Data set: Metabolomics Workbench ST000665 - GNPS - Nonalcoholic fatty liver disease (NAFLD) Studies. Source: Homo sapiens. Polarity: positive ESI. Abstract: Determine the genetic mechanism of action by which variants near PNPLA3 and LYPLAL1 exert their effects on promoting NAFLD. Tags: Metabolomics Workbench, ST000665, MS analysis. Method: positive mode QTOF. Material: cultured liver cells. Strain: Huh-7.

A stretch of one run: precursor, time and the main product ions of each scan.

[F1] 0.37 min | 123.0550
m_z = np.array([80.0471, 78.0315, 53.0387, 96.0407, 106.0242, 51.0232, 79.0394, 52.0190])
h = np.array([999, 417, 205, 64, 62, 49, 29, 28])

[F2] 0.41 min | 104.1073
m_z = np.array([104.1091, 60.0832, 58.0676, 59.0773])
h = np.array([999, 342, 296, 16])

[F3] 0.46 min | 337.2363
m_z = np.array([337.2340, 254.9748, 301.2118, 319.2306, 279.0958, 205.1229, 121.0621, 273.2194, 255.0919, 203.1190, 111.0472, 255.1083, 164.0684, 128.9646, 59.0631, 167.0712, 207.1386, 147.0520, 194.8860, 96.9224, 276.9555, 320.1660, 283.2074, 176.8730, 241.1927, 104.0538, 140.9385, 219.0883, 219.1698, 181.1091, 257.1906, 254.9179, 136.9740, 238.9240, 133.1084, 191.1116])
h = np.array([999, 565, 161, 124, 105, 90, 87, 78, 71, 67, 63, 54, 54, 53, 48, 47, 45, 44, 44, 41, 39, 37, 35, 35, 32, 32, 31, 31, 31, 28, 25, 25, 24, 24, 24, 22])

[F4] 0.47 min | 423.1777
m_z = np.array([423.1826, 391.1846, 229.1399, 362.8710, 325.1085, 259.1214, 363.0582, 341.1279, 334.9625, 341.1600, 405.1895, 341.1096, 391.2218, 323.1283, 259.0657, 363.1362, 341.0888, 324.9102, 316.8814, 363.1160, 160.9084, 259.1520, 378.9604, 363.0770, 128.9541, 252.9518, 59.0618, 195.0347, 183.1051, 284.0917, 406.1631, 360.9703])
h = np.array([999, 101, 58, 53, 44, 42, 40, 39, 38, 36, 35, 32, 31, 28, 28, 27, 26, 25, 25, 20, 18, 17, 14, 13, 12, 11, 11, 10, 9, 9, 7, 7])

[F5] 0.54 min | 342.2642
m_z = np.array([342.2657, 58.0674, 324.2518, 100.1124, 191.1399, 325.3191, 325.1983, 307.1938, 301.0701, 135.1152, 59.0628, 177.0929, 233.1931, 225.1408, 261.1770, 58.0891, 213.1174, 147.0862, 127.0532])
h = np.array([999, 531, 217, 60, 54, 45, 45, 39, 38, 29, 29, 28, 25, 25, 18, 17, 16, 13, 12])

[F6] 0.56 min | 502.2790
m_z = np.array([502.2807, 88.0771, 415.2129, 119.0859, 135.0804, 281.1380, 70.0666, 485.3612, 500.6644])
h = np.array([999, 310, 251, 142, 28, 25, 12, 11, 10])

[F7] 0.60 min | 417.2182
m_z = np.array([417.2189, 119.0853, 120.0891, 121.0927, 135.0812, 136.0837, 297.1249, 133.0638, 117.0727])
h = np.array([999, 737, 487, 129, 49, 27, 17, 15, 15])

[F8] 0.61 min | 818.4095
m_z = np.array([415.2108, 432.2370, 387.1827, 818.4156, 404.2083, 119.0859, 281.1388, 135.0803, 437.1945, 397.2018])
h = np.array([999, 504, 222, 201, 134, 111, 60, 37, 25, 20])

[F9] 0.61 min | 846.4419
m_z = np.array([415.2107, 432.2375, 119.0858, 846.4399, 281.1385, 135.0804, 397.2011, 295.1176, 413.8852])
h = np.array([999, 420, 148, 145, 130, 61, 37, 36, 23])

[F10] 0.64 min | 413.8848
m_z = np.array([285.1310, 341.1924, 267.1252, 323.1854, 149.0627, 397.2647, 219.1771, 100.1128, 379.2404, 292.9962, 341.2163, 100.1256, 198.9947, 88.0793, 163.1109, 147.0675, 83.0880, 219.1668])
h = np.array([999, 748, 727, 505, 239, 219, 217, 195, 190, 167, 90, 73, 69, 69, 62, 59, 45, 36])

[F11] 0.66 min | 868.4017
m_z = np.array([454.1713, 453.1672])
h = np.array([999, 999])

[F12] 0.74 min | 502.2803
m_z = np.array([502.2787, 88.0773, 415.2118, 119.0862, 135.0808, 281.1387, 500.6781, 70.0671, 485.3346, 295.1179])
h = np.array([999, 386, 293, 173, 37, 33, 14, 13, 12, 8])

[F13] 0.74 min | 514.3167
m_z = np.array([514.3140, 100.1136, 415.2115, 119.0864, 83.0870, 135.0808, 281.1377, 512.6726, 55.0571, 295.1173])
h = np.array([999, 549, 391, 264, 61, 58, 51, 27, 20, 11])

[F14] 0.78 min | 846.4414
m_z = np.array([415.2121, 432.2390, 846.4427, 119.0862, 281.1389, 135.0808])
h = np.array([999, 457, 184, 112, 65, 31])

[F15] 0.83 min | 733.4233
m_z = np.array([437.1938, 716.5258, 733.4290, 175.1326, 350.2614, 233.1760, 117.0913, 671.3941, 319.2266])
h = np.array([999, 153, 88, 38, 31, 28, 23, 22, 20])

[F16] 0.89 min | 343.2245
m_z = np.array([343.2257, 163.0750, 105.0363, 59.0628, 240.2194, 325.2258, 280.2552, 325.2024, 308.2628, 141.1231, 241.9859, 238.9995, 77.0370])
h = np.array([999, 635, 193, 120, 82, 43, 39, 32, 31, 28, 28, 18, 16])

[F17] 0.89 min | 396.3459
m_z = np.array([149.0237, 100.1137, 396.3457, 379.2082, 319.1945, 337.2082, 101.0608, 83.0870, 113.1309, 261.1456, 322.9152, 378.1591, 249.0736, 320.1990, 55.0568, 119.0859, 361.1890, 379.2346, 336.1880, 297.2401, 88.0759, 221.1028, 378.9700, 378.9893, 318.1882, 295.1930, 235.1542])
h = np.array([999, 915, 462, 324, 277, 113, 106, 98, 96, 95, 77, 62, 58, 48, 44, 41, 41, 40, 39, 37, 33, 32, 31, 31, 29, 28, 25])

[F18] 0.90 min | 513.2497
m_z = np.array([319.2242, 513.2421, 217.0184, 195.0340, 452.8822, 319.0905, 318.2271, 392.9606, 215.1022, 185.0124, 98.9760])
h = np.array([999, 888, 498, 478, 229, 85, 85, 71, 70, 65, 24])

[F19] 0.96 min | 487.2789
m_z = np.array([427.0166, 195.0382, 59.0624, 470.3505, 293.2197, 217.0271, 100.1111, 73.0779, 203.1371, 324.9131, 232.9796, 361.1230, 309.1309, 427.2343, 342.9143, 339.2028, 308.1652, 132.1057, 469.2008, 88.0741, 445.0179, 427.1292, 339.2665, 146.8732, 280.8696, 119.0841, 324.8971, 189.0694, 427.1511, 383.2127, 321.1806, 293.1310, 255.1100, 255.1889, 242.1833, 161.1278])
h = np.array([999, 602, 566, 542, 276, 237, 214, 189, 184, 181, 178, 153, 113, 108, 89, 89, 85, 74, 70, 68, 68, 67, 59, 59, 54, 53, 51, 44, 33, 32, 29, 28, 26, 26, 25, 20])

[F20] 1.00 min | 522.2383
m_z = np.array([449.1475, 393.0852, 337.0231, 505.2146, 260.9911])
h = np.array([999, 421, 116, 87, 58])

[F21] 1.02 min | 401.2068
m_z = np.array([59.0629, 240.1329, 341.0980, 302.2756, 300.1597, 289.0681, 341.2139, 239.1240, 239.1451, 98.9756, 185.1293, 88.0748, 252.2340, 384.1528, 365.2895, 323.1896, 281.1264, 101.1143, 173.1352, 258.1499])
h = np.array([999, 177, 123, 99, 77, 74, 58, 54, 49, 44, 43, 42, 40, 37, 36, 34, 32, 25, 25, 20])

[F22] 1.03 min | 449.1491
m_z = np.array([449.1497, 393.0909, 337.0217, 254.9998, 389.2010, 195.0334, 388.9714, 59.0618, 389.1398, 163.0139, 265.1481, 260.9882, 432.3842, 195.1135, 185.0736, 147.1324, 116.9659])
h = np.array([999, 943, 356, 157, 106, 92, 88, 55, 53, 46, 44, 43, 37, 25, 24, 22, 19])

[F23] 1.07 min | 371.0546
m_z = np.array([371.0542, 268.2698, 59.0627, 195.0370, 116.9667, 329.0186, 354.2490, 268.9546, 266.9947, 251.1270, 232.9864, 184.8503, 184.0883, 311.1881])
h = np.array([999, 687, 601, 599, 400, 186, 129, 112, 84, 81, 78, 70, 46, 30])

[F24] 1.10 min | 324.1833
m_z = np.array([265.1482, 307.2606, 149.0210, 306.2543, 283.1682, 279.1015, 195.0622, 283.1494, 205.0855, 279.1579, 159.1177, 81.0812, 279.1745, 201.0545, 193.1588, 149.1295, 307.2815, 279.0935, 81.0705, 79.0565, 95.0845, 246.0246, 131.0819, 121.0969, 117.0711, 191.1330, 55.0534, 307.2333, 71.9518, 279.0861, 109.0991, 93.0698, 177.0523, 67.0553])
h = np.array([999, 347, 243, 216, 140, 93, 78, 70, 64, 62, 58, 58, 54, 52, 51, 51, 49, 46, 46, 45, 45, 44, 42, 41, 40, 38, 34, 32, 31, 31, 29, 27, 25, 23])

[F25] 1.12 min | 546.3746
m_z = np.array([546.3755, 537.8597, 426.1125, 177.1169, 423.1286, 474.7851, 291.2274, 133.0873, 247.2063, 184.0717, 121.0629, 89.0581, 486.2722, 245.2692, 529.3686, 87.0413, 185.0774, 149.0990, 131.0694, 466.4146, 442.0670, 175.0962, 361.2723, 195.0352, 244.2667, 85.1048, 191.1067, 165.0850, 131.0872, 516.3024, 382.1392, 381.1439, 289.2562, 189.1849])
h = np.array([999, 260, 105, 97, 94, 77, 75, 72, 64, 55, 49, 45, 45, 40, 35, 28, 28, 25, 23, 22, 21, 20, 19, 18, 16, 14, 14, 13, 12, 12, 10, 10, 9, 7])

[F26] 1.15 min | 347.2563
m_z = np.array([347.2569, 132.0942, 100.1144, 119.0835, 174.1309, 329.2518, 287.1413, 98.9763, 201.1784, 55.0702])
h = np.array([999, 67, 63, 42, 34, 28, 22, 19, 18, 10])

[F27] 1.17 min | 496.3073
m_z = np.array([184.0732, 185.0762, 186.0784, 100.1125, 478.3150, 397.2006, 263.1279, 125.0006, 311.2594, 494.7390, 86.0977, 217.0152, 104.1072, 478.3398])
h = np.array([999, 442, 370, 115, 102, 77, 62, 50, 44, 43, 36, 27, 26, 23])

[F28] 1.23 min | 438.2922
m_z = np.array([244.2628, 195.0345, 438.2911, 116.9680])
h = np.array([999, 380, 122, 65])

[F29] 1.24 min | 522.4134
m_z = np.array([244.2628, 184.0731, 185.0764, 186.0779])
h = np.array([999, 236, 78, 54])

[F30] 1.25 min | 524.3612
m_z = np.array([481.2316, 524.3602, 383.2553, 339.2910, 515.8439, 164.0080, 361.2745, 245.2650, 288.2881, 452.7764, 120.9663, 133.0864, 522.6303, 244.2703, 401.2635, 291.2307, 464.1163, 397.2426, 246.2741, 463.1870, 165.0918, 89.0597, 352.2815, 195.0343, 121.0650, 244.2585, 149.0973, 129.0541, 89.0728, 520.3517, 177.1163, 269.2308])
h = np.array([999, 674, 428, 317, 280, 262, 220, 156, 116, 96, 95, 82, 67, 62, 59, 56, 43, 40, 38, 38, 35, 34, 33, 30, 29, 29, 27, 26, 25, 25, 23, 23])

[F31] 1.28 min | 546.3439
m_z = np.array([546.3461, 184.0722, 185.0759, 186.0771, 486.1927, 485.2004, 537.8631, 529.3713, 528.3506, 466.4021, 503.2169, 124.9986, 528.3257, 486.2294, 474.7918, 195.0349, 86.0944, 71.0850, 528.3373, 57.0703, 124.9404, 177.1095, 166.0630])
h = np.array([999, 402, 146, 79, 76, 50, 49, 44, 22, 21, 17, 15, 13, 13, 11, 11, 11, 10, 9, 9, 8, 8, 8])

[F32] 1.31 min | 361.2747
m_z = np.array([361.2695, 240.9844, 118.0843, 343.2488, 269.2205, 105.0688, 163.0717, 122.0262, 326.1701, 123.0319, 164.0696, 259.0002, 344.1721, 343.2720, 133.0995, 67.0580, 131.0838, 106.0725, 185.0781, 297.2443, 129.0549, 105.0292, 197.1113, 164.0817, 135.1169, 57.0733, 93.0694, 91.0585, 344.1538, 79.0558, 55.0230, 195.0353, 185.1414, 175.1482, 157.1041, 136.9316])
h = np.array([999, 188, 176, 164, 149, 76, 74, 73, 60, 55, 47, 46, 46, 46, 43, 40, 38, 34, 34, 28, 28, 25, 23, 21, 19, 19, 16, 16, 15, 15, 12, 12, 11, 11, 10, 10])

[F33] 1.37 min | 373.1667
m_z = np.array([373.1643, 271.9361, 291.1688, 355.3328, 355.2704, 195.0319, 59.0604, 100.1107, 289.1781, 212.1954, 81.0734])
h = np.array([999, 181, 128, 82, 53, 52, 41, 25, 21, 18, 6])

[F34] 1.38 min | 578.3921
m_z = np.array([520.3405, 184.0734, 578.3867, 479.1910, 502.3235, 437.2962, 561.2798, 195.0341, 518.2134, 86.1000, 455.1656])
h = np.array([999, 450, 234, 103, 72, 48, 46, 32, 29, 24, 22])

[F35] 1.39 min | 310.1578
m_z = np.array([310.1591, 294.1280, 295.1379, 181.0877, 237.1543, 149.0585, 195.0352, 107.0503, 293.1714, 133.0704, 293.1221, 57.0719, 293.1525, 216.0815, 293.2144, 159.0807, 265.1852, 189.0682, 293.1955, 293.2366, 265.1588, 116.9658])
h = np.array([999, 379, 179, 158, 97, 59, 42, 42, 37, 28, 25, 21, 18, 18, 14, 12, 12, 10, 8, 8, 8, 8])

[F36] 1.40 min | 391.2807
m_z = np.array([149.0232, 391.2772, 195.0352, 356.2952, 116.9673, 196.0361, 197.0428, 117.0822, 299.0803, 355.0784, 167.0342, 209.0230, 331.1620, 373.0631, 314.2356, 279.1543, 225.0586, 225.0748, 223.0600, 315.3035, 304.8584, 291.1667])
h = np.array([999, 502, 183, 158, 158, 146, 123, 116, 99, 72, 67, 66, 62, 59, 41, 38, 34, 34, 34, 27, 27, 26])

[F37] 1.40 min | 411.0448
m_z = np.array([217.0173, 291.1631, 351.1847, 411.0453, 309.1718, 292.1682, 149.0247, 290.2401, 113.1415])
h = np.array([999, 968, 220, 176, 148, 47, 40, 36, 22])

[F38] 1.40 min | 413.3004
m_z = np.array([293.0050, 232.9826, 311.0197, 293.1677, 413.3024, 353.1783, 353.0602, 250.9920, 353.2026, 292.1731, 291.1616, 352.1775, 146.8711, 353.0309, 217.0254, 351.1877, 395.2931, 395.3272, 100.1138, 243.1368, 148.8978, 396.2889, 331.1547, 269.0078, 251.0108, 219.0145, 119.0882, 101.1191, 395.2803, 353.0044, 353.0824, 309.1662, 71.0909, 107.0936])
h = np.array([999, 860, 261, 151, 150, 147, 135, 127, 123, 117, 111, 110, 109, 98, 87, 61, 58, 52, 49, 41, 40, 39, 36, 32, 31, 29, 29, 26, 26, 25, 25, 23, 22, 20])

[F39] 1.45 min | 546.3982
m_z = np.array([184.0731, 529.3743, 403.2330, 291.2323, 133.0862, 247.2053, 528.3442, 124.9995, 177.1121, 165.0893, 89.0602, 335.2573, 121.0650, 209.1167, 86.0974])
h = np.array([999, 641, 152, 123, 74, 70, 66, 42, 42, 39, 38, 33, 32, 28, 23])

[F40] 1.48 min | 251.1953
m_z = np.array([251.1960, 149.0211, 223.9768, 121.0263, 191.1868, 149.0454, 193.0193, 177.0558, 146.8754, 135.0848, 113.9516, 205.0826, 209.1398])
h = np.array([999, 780, 182, 162, 144, 106, 96, 92, 84, 60, 56, 50, 25])
